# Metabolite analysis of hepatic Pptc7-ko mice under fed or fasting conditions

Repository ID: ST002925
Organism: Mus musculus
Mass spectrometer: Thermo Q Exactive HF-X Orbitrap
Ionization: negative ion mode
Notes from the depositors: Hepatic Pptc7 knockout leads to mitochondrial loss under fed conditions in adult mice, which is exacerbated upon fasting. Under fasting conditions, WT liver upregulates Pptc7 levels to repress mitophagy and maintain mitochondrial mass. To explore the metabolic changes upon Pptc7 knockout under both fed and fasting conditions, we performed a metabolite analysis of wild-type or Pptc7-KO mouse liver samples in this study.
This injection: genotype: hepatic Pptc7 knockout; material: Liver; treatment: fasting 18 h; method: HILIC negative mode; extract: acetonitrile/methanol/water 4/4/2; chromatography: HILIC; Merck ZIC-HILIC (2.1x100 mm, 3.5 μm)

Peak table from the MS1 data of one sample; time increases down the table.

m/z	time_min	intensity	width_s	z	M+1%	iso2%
516.2887	6.04	5.5e6	28	-	-	-
596.2884	6.04	4.1e6	75	-	-	-
722.5143	6.04	2.6e6	21	-	-	-
136.9905	6.04	1.5e6	7	-	-	-
91.0292	6.04	1.1e6	10	-	-	-
515.0338	6.04	7.2e5	8	-	-	-
513.5246	6.05	7.7e5	8	1	24	-
84.9502	6.06	3.8e6	2	-	-	-
162.9817	6.07	2.4e6	364	-	-	-
116.0245	6.07	1.8e6	17	-	-	-
111.0078	6.08	2.7e6	2	-	-	-
84.9502	6.09	3.6e6	2	-	-	-
870.5280	6.10	6.7e5	21	-	-	-
111.0078	6.11	2.5e6	3	-	-	-
723.5174	6.11	1.1e6	21	1	30	-
379.2525	6.12	6.6e5	45	-	-	-
91.0291	6.13	1.2e6	2	-	-	-
191.0193	6.14	1.6e6	86	-	-	-
136.9905	6.14	1.5e6	17	-	-	-
158.0816	6.15	3.6e6	72	1	9	-
99.0078	6.15	3.1e6	8	-	-	-
84.9502	6.16	3.9e6	4	-	-	-
168.0330	6.16	2.8e6	14	-	-	-
85.0034	6.16	2.1e6	5	-	-	-
516.2889	6.18	5.4e6	28	-	-	-
786.5091	6.18	1.6e6	20	1	54	-
473.2827	6.18	6.8e5	45	-	-	-
84.9502	6.21	4.0e6	4	-	-	-
85.0034	6.22	2.2e6	7	-	-	-
190.0539	6.27	2.6e6	67	-	-	-
91.0292	6.27	1.3e6	6	-	-	-
351.2210	6.27	9.0e5	70	-	-	-
724.9884	6.27	6.4e5	44	-	-	-
84.9502	6.29	3.6e6	5	-	-	-
846.5251	6.33	8.1e5	26	-	-	-
91.0292	6.33	1.2e6	10	-	-	-
84.9502	6.34	4.0e6	2	-	-	-
135.9702	6.34	3.7e6	105	-	-	-
99.0078	6.35	3.2e6	11	-	-	-
85.0034	6.35	2.2e6	11	-	-	-
